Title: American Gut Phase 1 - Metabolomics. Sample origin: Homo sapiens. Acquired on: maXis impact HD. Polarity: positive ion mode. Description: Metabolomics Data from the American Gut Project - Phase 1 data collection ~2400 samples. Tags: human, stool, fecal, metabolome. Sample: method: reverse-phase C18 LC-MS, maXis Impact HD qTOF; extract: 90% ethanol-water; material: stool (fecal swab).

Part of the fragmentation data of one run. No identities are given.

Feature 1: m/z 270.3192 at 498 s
117.0892:999 147.1226:766 228.1263:666 233.2278:799

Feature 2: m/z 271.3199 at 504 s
85.1000:452 95.0865:697 123.0841:490 127.1111:377 181.1017:396 231.8638:339 271.3188:999

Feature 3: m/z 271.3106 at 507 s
85.1014:629 99.1176:518 124.0895:444 135.1175:999 192.1873:315 213.0965:463 230.1091:573

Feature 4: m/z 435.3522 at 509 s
98.9839:999 116.9901:42 213.0115:63 267.1749:77 433.3011:113

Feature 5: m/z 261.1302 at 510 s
84.9400:80 189.1592:60 198.1875:97 259.2814:80 261.1310:999

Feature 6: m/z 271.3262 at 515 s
147.0768:437 164.1494:832 269.1989:999

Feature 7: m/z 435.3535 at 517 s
98.9842:999 116.9924:46 267.1721:74 433.2994:152

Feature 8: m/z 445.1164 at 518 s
91.0586:126 171.0562:132 177.1163:139 223.0693:132 241.0923:199 284.8092:165 298.2057:112 299.0648:139 327.1169:185 327.2583:344 341.1909:159 359.0253:251 365.1456:146 399.2335:232 427.0368:126 427.1816:152 429.0351:165 429.0843:490 430.0964:370 430.3804:172 442.2751:165 442.3052:126 443.2061:172 443.3358:999 443.4016:179

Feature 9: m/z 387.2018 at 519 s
98.9838:78 155.1039:65 190.9974:112 224.9199:59 249.8266:50 337.8994:68 339.3360:78 341.1958:168 348.9061:105 385.2522:199 385.2854:199 387.1988:999

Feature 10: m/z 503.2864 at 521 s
118.0928:86 122.0612:103 133.1032:91 162.8755:71 162.9143:103 162.9323:97 164.8794:63 205.1939:71 285.1294:63 343.0261:123 347.0811:71 358.9859:60 369.7536:66 386.8543:51 444.0215:46 485.1946:60 500.3631:66 501.2175:86 501.2816:71 501.3447:245 501.3769:211 503.2873:999

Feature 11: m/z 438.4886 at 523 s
98.9842:999 100.9905:82 116.9957:214 163.0501:52 165.1527:44 175.1155:63 193.1955:82 199.0046:69 236.0392:82 242.2838:47 253.1985:80 267.1674:52 268.8166:60 269.1822:52 270.3061:77 289.2493:60 295.0744:52 323.8136:60 332.3874:118 333.7950:55 409.4942:104 436.1758:82 436.2455:82

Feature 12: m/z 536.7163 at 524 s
98.9832:140 117.0899:164 135.0990:97 166.1232:120 168.0566:80 195.8016:117 199.1725:80 202.1432:104 215.1440:87 225.0454:147 233.1717:127 240.8771:150 281.2961:177 282.2820:999 283.2865:157 291.1584:104 299.3038:144 307.1197:150 311.2798:94 355.0699:120 356.0721:80 476.4051:80 497.2885:94 510.1073:87 511.8460:110 520.5925:87 522.4510:97 534.5614:184

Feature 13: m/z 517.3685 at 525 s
179.0609:70 185.8491:51 185.9406:83 186.9416:57 208.9035:57 215.1196:51 283.2662:77 290.8095:89 369.2350:109 369.7281:70 402.3232:70 411.2690:77 442.9154:51 447.3578:112 470.2982:96 483.3438:61 495.8278:86 503.2997:93 514.9982:67 515.3495:999 515.3965:169 517.3705:268

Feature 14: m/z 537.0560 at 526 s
87.0445:350 89.0607:74 97.0663:64 117.0869:158 118.0935:77 146.1142:67 155.0067:111 166.1289:124 175.1349:64 209.0140:104 223.0652:84 233.1684:81 240.2256:135 258.1974:101 273.1852:185 281.2909:128 282.2413:81 282.2796:999 283.2834:121 284.2896:71 291.2163:108 292.2173:77 300.0695:71 355.0700:108 465.2339:67 522.5034:74 523.4216:71 534.5649:128

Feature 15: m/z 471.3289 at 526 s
173.1329:82 177.1254:58 179.0888:98 189.1640:72 217.1275:72 258.2725:53 284.7949:48 284.8165:88 340.1435:80 425.3015:66 468.5343:58 469.2398:64 469.3132:133 471.3263:999

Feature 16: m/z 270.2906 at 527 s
83.0845:896 85.0982:551 111.0796:896 127.0958:792 209.0465:999

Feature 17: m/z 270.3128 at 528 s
96.0432:25 145.1035:28 251.1930:42 254.0579:36 270.3165:999

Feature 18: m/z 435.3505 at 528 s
98.9838:999 116.9960:101 433.2995:146

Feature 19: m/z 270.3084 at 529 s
85.1033:691 135.9399:691 158.1868:640 172.0849:999 178.1487:922 181.1246:512 185.1526:487 235.0623:615 263.9632:563

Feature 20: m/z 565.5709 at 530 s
87.0412:128 104.0255:43 133.0830:50 173.0987:46 216.1716:61 229.0113:65 249.8093:76 260.9804:56 281.2879:90 282.2793:677 283.2860:73 299.2989:106 309.3207:86 310.3115:649 311.3023:88 317.0486:55 327.3371:131 331.2041:50 372.2386:48 372.8644:45 429.2738:43 507.3293:43 507.3900:66 512.7388:66 562.4141:56 563.3314:66 563.3713:75 565.5663:999

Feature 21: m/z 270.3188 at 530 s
85.0960:999 155.9729:488 170.0493:488 212.2045:822 226.1625:777 251.1975:400

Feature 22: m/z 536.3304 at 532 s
87.0468:254 101.0687:115 159.1152:103 175.1427:159 186.1045:111 223.0687:159 240.8816:115 253.0410:198 281.2924:396 282.2841:999 283.1831:127 283.2835:396 285.0082:99 299.3115:321 300.3022:194 309.1007:333 366.1726:107 371.1648:99 372.1071:222 373.1028:115 421.2291:281 422.2363:274 475.2936:190 477.2980:872 531.3138:174 533.3915:115 534.4540:127 536.3249:198

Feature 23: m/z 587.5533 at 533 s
87.0451:69 103.0386:74 131.9559:77 160.0990:90 175.9046:95 184.9785:71 190.9741:71 204.9759:74 207.1261:74 213.1111:77 222.9580:74 223.9365:63 252.8981:77 264.2636:69 275.8821:132 289.9401:177 291.2139:69 329.9648:82 475.9966:166 527.5461:71 558.0138:309 559.0239:254 560.0272:106 568.4251:82 584.5609:127 585.9883:82 586.0480:285 587.5457:999

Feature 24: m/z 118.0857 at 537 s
117.9600:239 118.0858:999 118.3742:51

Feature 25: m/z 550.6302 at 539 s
87.0436:51 98.9828:58 99.0663:47 100.0818:92 117.0901:112 155.0243:49 175.1345:118 177.1216:63 190.8977:60 229.1407:58 274.9630:60 280.2675:51 283.2711:67 284.8206:67 291.2010:63 370.3367:54 385.1802:65 385.7484:49 424.9831:56 462.0609:58 473.2738:54 491.4479:49 528.4562:49 533.5328:49 547.3403:127 547.3909:74 548.0459:83 550.6265:999

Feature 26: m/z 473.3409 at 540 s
98.9851:57 139.0220:54 140.9511:74 157.1770:138 171.0166:98 213.0089:84 214.1034:64 214.1521:138 331.2063:71 419.2459:77 427.2885:74 471.3277:999

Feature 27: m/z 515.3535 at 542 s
151.0462:102 173.1330:72 186.0742:78 190.8987:153 206.9128:72 225.0430:60 241.2132:60 254.2176:78 274.2628:78 288.8330:66 308.8366:81 311.1850:75 384.2064:84 408.7681:54 419.1762:63 421.2381:63 460.9911:60 467.3573:72 473.1873:99 477.1223:51 512.4099:99 512.4937:268 513.3253:126 513.4310:84 513.4707:102 513.5146:60 515.3544:999

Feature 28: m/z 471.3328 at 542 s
172.9245:50 204.1541:50 247.1291:55 271.3264:78 301.1682:48 332.1808:43 411.0210:110 413.1997:45 423.3263:58 427.0079:63 468.5441:45 468.9088:68 469.2152:40 471.3316:999

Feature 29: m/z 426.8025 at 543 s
125.1306:519 137.1323:579 149.0988:320 177.1215:739 242.2519:440 295.1316:380 311.2945:919 360.0215:460 379.2971:360 382.3254:599 419.8244:440 424.4835:999 425.0835:699 425.2706:320

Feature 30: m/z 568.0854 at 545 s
281.2962:159 282.2792:999 283.2823:198 284.2878:44 299.3048:162 300.3097:67 309.3277:195 310.3119:915 311.3153:257 312.3148:47 327.3395:231 565.5694:862 566.5723:406

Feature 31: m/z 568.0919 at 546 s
281.2952:213 282.2803:853 283.2834:211 299.3050:145 300.3062:59 309.3290:151 310.3105:999 311.3160:171 327.3366:126 328.3376:46 565.5679:961 566.5714:425

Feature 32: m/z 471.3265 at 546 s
101.0743:120 138.9007:54 177.1145:69 187.1246:54 284.8118:60 336.9565:66 357.1749:57 402.7392:90 408.0925:72 424.7537:90 425.1731:87 430.4121:84 430.7422:84 451.3363:84 468.2404:93 468.3182:54 469.2330:54 469.2632:66 469.3104:114 469.3397:60 469.3888:87 471.3285:999

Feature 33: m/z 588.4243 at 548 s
87.0467:227 115.0765:188 126.0040:208 150.0513:162 160.1087:182 169.0799:201 171.9816:259 186.1233:558 253.8345:162 302.7166:233 307.1837:195 308.3015:221 309.1883:182 347.1425:169 371.1917:233 421.1225:292 475.9862:162 476.1881:285 494.0103:195 558.0170:642 565.1763:182 585.3569:195 585.3967:480 585.4469:162 585.8654:162 586.0474:999 586.3284:188 588.4324:233

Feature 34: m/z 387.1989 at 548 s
80.9481:67 107.9721:80 149.1245:61 173.1226:43 223.0575:54 239.1279:39 327.0756:50 339.3350:43 340.8672:61 341.1899:113 342.1958:65 346.0867:43 372.2403:63 385.1241:78 385.2577:476 385.2881:172 387.2015:999

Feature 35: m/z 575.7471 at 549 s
99.0796:228 109.1031:93 116.0766:173 117.0922:999 137.1079:263 173.0953:83 175.1338:221 186.1215:118 206.1394:100 215.1484:242 234.0779:76 251.0522:118 281.2892:73 291.2141:187 302.2065:114 322.9878:80 357.1073:104 362.9503:83 411.2433:90 469.3304:86 484.8421:73 497.7853:83 527.3669:131 572.4067:145 572.4904:93 573.0159:135 573.0479:107 573.3837:273

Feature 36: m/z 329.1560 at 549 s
90.9762:63 121.0984:60 133.0865:63 141.1229:75 149.1359:54 162.9073:72 206.1069:54 286.3082:63 287.1465:69 311.3637:93 327.2031:153 327.2968:72 329.1579:999

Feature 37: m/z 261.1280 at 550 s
165.0579:52 175.0641:40 206.0763:52 231.0333:81 261.1301:999

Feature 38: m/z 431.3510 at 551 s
83.0856:75 98.9845:281 135.0781:81 137.0601:145 138.0645:96 151.0808:87 157.1026:98 165.0561:136 165.0969:136 167.0705:655 179.0718:75 189.0934:122 191.1052:96 193.0801:119 193.1367:130 233.1565:70 262.8173:84 299.2392:130 311.2951:156 320.2867:78 339.3004:87 374.2504:70 385.2045:98 429.2086:70 429.2817:519 429.3134:507 429.3712:70 431.3550:999

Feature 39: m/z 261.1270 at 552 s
90.9820:61 166.0277:69 232.8784:59 235.0935:113 245.1936:54 259.2928:98 261.1277:999

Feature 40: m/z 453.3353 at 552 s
90.9783:37 97.0659:58 98.9850:114 133.0697:47 140.0716:44 187.0379:719 188.0355:97 205.1180:42 228.2280:36 240.8800:34 243.2748:32 251.0527:37 282.2824:32 284.8047:47 392.0378:37 431.2497:44 450.4053:41 451.2209:58 453.3311:999

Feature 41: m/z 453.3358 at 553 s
127.0405:56 147.0817:47 157.1040:34 161.1402:76 170.9440:60 172.0718:43 187.0367:690 188.0439:47 205.0365:39 284.8101:88 293.1718:47 307.9825:41 391.2062:50 424.3856:45 433.4579:50 435.4230:30 449.7978:30 453.3411:999

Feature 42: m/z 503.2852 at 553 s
88.0493:72 108.0697:64 134.1053:97 175.0957:61 221.0795:72 229.1945:64 241.1087:58 242.0613:92 310.1360:53 333.1104:50 347.1721:56 369.2273:81 405.3522:61 409.1022:61 411.2682:81 457.2734:75 458.2836:70 466.6870:81 483.3699:56 501.3721:181 501.5318:70 503.2804:999

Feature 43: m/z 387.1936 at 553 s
113.1311:68 133.0904:72 135.0810:61 147.1144:44 164.1518:61 181.0816:61 229.0869:72 283.1499:35 299.2946:42 311.0543:70 321.0019:50 324.3200:46 338.3505:66 340.3485:46 341.0782:37 341.1902:37 371.2242:61 385.2468:309 385.2905:158 387.1965:999

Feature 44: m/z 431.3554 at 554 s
98.9860:186 111.1112:44 118.0027:46 139.0762:38 151.0754:61 153.0541:35 164.0799:47 167.0711:310 168.0754:49 189.0919:53 191.0470:42 192.0151:43 192.0697:55 193.0874:123 195.1016:38 207.0992:88 211.2459:40 221.1169:42 240.2410:39 320.2109:40 375.3034:66 385.1889:51 403.3517:85 415.2306:38 428.4287:38 429.2840:245 429.3178:390 431.3510:999

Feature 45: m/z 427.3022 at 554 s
81.0691:60 115.0772:82 151.0778:77 163.0955:55 165.0544:192 167.0669:84 175.1232:120 196.1760:89 203.1328:70 207.1067:67 221.1068:62 242.2821:79 260.1139:122 265.1374:53 286.3144:58 305.2048:48 310.2220:55 322.0907:65 324.3221:108 336.3226:70 349.2352:60 379.3183:46 387.2401:48 407.2846:72 421.1515:46 425.3115:53 425.4981:94 427.3009:999

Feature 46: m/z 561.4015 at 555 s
176.1377:62 281.2941:151 282.2190:57 282.2796:725 299.3072:221 309.3229:123 310.3110:999 327.3426:82 494.8924:43 515.3201:98 516.3231:53 559.3832:377 559.5125:119 561.3957:445

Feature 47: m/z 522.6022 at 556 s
85.1020:44 157.1275:123 177.1113:52 190.9032:365 191.9081:68 192.9054:93 208.9067:35 239.1528:57 240.1931:42 254.1091:38 261.1513:49 268.2609:50 298.1772:38 298.3535:74 304.9803:50 309.8402:31 357.1724:44 359.8018:38 362.0251:36 375.1747:44 385.8170:41 443.3260:31 456.8658:33 459.4241:46 519.3261:42 519.4028:33 520.5833:126 522.5947:999

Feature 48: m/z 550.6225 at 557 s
77.0605:53 89.0607:47 99.0831:32 135.0245:37 157.1241:44 165.0127:39 177.0893:42 214.9723:36 223.8714:58 236.8752:37 250.9731:53 284.2925:32 286.2930:32 291.1895:57 296.2572:47 298.3477:110 307.2728:47 331.1996:34 381.1603:49 383.2889:39 429.2780:44 449.7461:39 493.9861:40 497.1239:45 531.8425:40 548.0554:63 548.6334:45 550.6277:999

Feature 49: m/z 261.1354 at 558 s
109.9753:500 160.9837:642 175.0755:761 207.0803:808 219.0936:381 234.0790:999 235.8757:642 259.1060:690

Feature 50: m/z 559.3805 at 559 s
81.0331:115 81.0702:80 87.0332:72 117.0880:77 124.0891:62 182.8728:67 190.9053:87 220.8750:62 244.1308:87 261.1738:80 280.2638:70 283.2791:87 284.2708:70 317.1196:60 359.0551:67 379.9895:62 421.2238:62 457.2758:72 468.7925:87 515.3028:90 515.3322:72 526.3736:102 539.4148:120 556.3713:65 556.4146:85 557.3697:115 557.4114:92 559.3807:999

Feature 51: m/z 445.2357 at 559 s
95.0875:156 106.0490:54 123.0413:51 127.0337:58 167.0602:51 204.0851:44 207.0330:42 223.1243:56 225.0378:54 251.0928:58 254.8456:42 277.9155:49 287.8747:54 352.9856:56 355.8350:70 362.0544:77 399.2422:172 400.2589:40 402.2520:61 442.3054:56 442.3387:40 443.2178:56 443.3047:361 443.3333:731 445.2404:999
